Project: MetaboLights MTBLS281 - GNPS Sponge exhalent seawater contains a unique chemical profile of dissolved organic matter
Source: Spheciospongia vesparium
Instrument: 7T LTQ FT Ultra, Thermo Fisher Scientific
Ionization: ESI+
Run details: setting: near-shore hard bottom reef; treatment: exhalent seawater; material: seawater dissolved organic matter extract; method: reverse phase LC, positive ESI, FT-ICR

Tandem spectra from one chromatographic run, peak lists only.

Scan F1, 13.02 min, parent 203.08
| m/z | rel. int. |
|---|---|
| 157.002 | 8 |
| 159.041 | 19 |
| 175.107 | 5 |
| 184.975 | 100 |

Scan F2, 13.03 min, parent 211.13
| m/z | rel. int. |
|---|---|
| 108.976 | 5 |
| 112.998 | 4 |
| 148.916 | 18 |
| 151.046 | 11 |
| 152.990 | 6 |
| 155.011 | 8 |
| 165.061 | 13 |
| 165.977 | 6 |
| 169.061 | 14 |
| 175.034 | 8 |
| 183.070 | 10 |
| 192.998 | 100 |
| 193.996 | 5 |

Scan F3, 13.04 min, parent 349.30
| m/z | rel. int. |
|---|---|
| 156.107 | 9 |
| 157.106 | 11 |
| 174.088 | 68 |
| 175.107 | 68 |
| 176.075 | 19 |
| 214.205 | 59 |
| 215.154 | 100 |
| 216.162 | 33 |
| 331.047 | 17 |

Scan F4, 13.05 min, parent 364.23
| m/z | rel. int. |
|---|---|
| 156.061 | 10 |
| 218.106 | 11 |
| 260.141 | 100 |
| 322.114 | 12 |
| 328.247 | 5 |
| 346.135 | 41 |
| 347.131 | 17 |

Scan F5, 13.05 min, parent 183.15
| m/z | rel. int. |
|---|---|
| 104.991 | 4 |
| 111.054 | 8 |
| 122.947 | 13 |
| 124.939 | 5 |
| 127.058 | 4 |
| 136.998 | 23 |
| 139.091 | 10 |
| 140.073 | 9 |
| 140.953 | 21 |
| 141.829 | 86 |
| 150.996 | 8 |
| 155.010 | 29 |
| 164.971 | 100 |
| 166.062 | 16 |

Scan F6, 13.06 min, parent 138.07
| m/z | rel. int. |
|---|---|
| 93.963 | 10 |
| 95.971 | 100 |
| 96.975 | 67 |
| 108.947 | 4 |
| 109.979 | 39 |
| 119.987 | 52 |
| 120.978 | 10 |

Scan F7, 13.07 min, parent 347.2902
| m/z | rel. int. |
|---|---|
| 156.102 | 11 |
| 174.140 | 83 |
| 214.143 | 100 |

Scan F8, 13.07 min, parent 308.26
| m/z | rel. int. |
|---|---|
| 118.957 | 6 |
| 132.968 | 9 |
| 161.092 | 10 |
| 203.128 | 4 |
| 204.033 | 75 |
| 231.180 | 5 |
| 248.186 | 16 |
| 262.198 | 14 |
| 290.275 | 100 |
| 291.187 | 6 |

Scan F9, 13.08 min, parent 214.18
| m/z | rel. int. |
|---|---|
| 87.913 | 49 |
| 97.982 | 5 |
| 99.858 | 57 |
| 100.983 | 5 |
| 101.944 | 4 |
| 114.075 | 5 |
| 130.004 | 16 |
| 138.157 | 5 |
| 139.997 | 7 |
| 142.165 | 5 |
| 143.148 | 4 |
| 154.024 | 17 |
| 155.155 | 5 |
| 155.980 | 100 |
| 157.987 | 26 |
| 168.050 | 23 |
| 172.029 | 58 |
| 172.929 | 34 |
| 178.137 | 12 |
| 182.047 | 15 |
| 185.987 | 10 |
| 196.077 | 94 |
| 197.047 | 27 |
| 199.126 | 5 |

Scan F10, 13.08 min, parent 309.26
| m/z | rel. int. |
|---|---|
| 118.987 | 7 |
| 132.982 | 8 |
| 161.179 | 14 |
| 162.099 | 4 |
| 204.035 | 13 |
| 205.018 | 22 |
| 231.171 | 8 |
| 248.166 | 18 |
| 249.217 | 13 |
| 262.222 | 11 |
| 263.218 | 15 |
| 264.068 | 4 |
| 273.121 | 8 |
| 281.121 | 4 |
| 290.351 | 82 |
| 291.177 | 100 |
| 292.169 | 12 |

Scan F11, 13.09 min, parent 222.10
| m/z | rel. int. |
|---|---|
| 87.930 | 16 |
| 97.935 | 6 |
| 102.004 | 7 |
| 116.017 | 15 |
| 129.959 | 19 |
| 144.077 | 6 |
| 148.002 | 80 |
| 162.086 | 13 |
| 163.040 | 5 |
| 166.063 | 5 |
| 174.932 | 6 |
| 176.137 | 7 |
| 178.057 | 8 |
| 178.983 | 7 |
| 179.953 | 10 |
| 203.067 | 13 |
| 204.057 | 100 |
| 204.947 | 7 |

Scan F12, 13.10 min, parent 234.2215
| m/z | rel. int. |
|---|---|
| 109.010 | 62 |
| 110.061 | 47 |
| 125.945 | 11 |
| 126.997 | 22 |
| 146.975 | 7 |
| 150.997 | 100 |
| 162.953 | 7 |
| 171.187 | 6 |
| 173.134 | 9 |
| 175.074 | 16 |
| 177.123 | 7 |
| 179.104 | 45 |
| 189.066 | 32 |
| 191.117 | 13 |
| 193.058 | 22 |
| 199.108 | 9 |
| 204.982 | 5 |
| 206.945 | 12 |
| 217.005 | 99 |
| 218.123 | 6 |
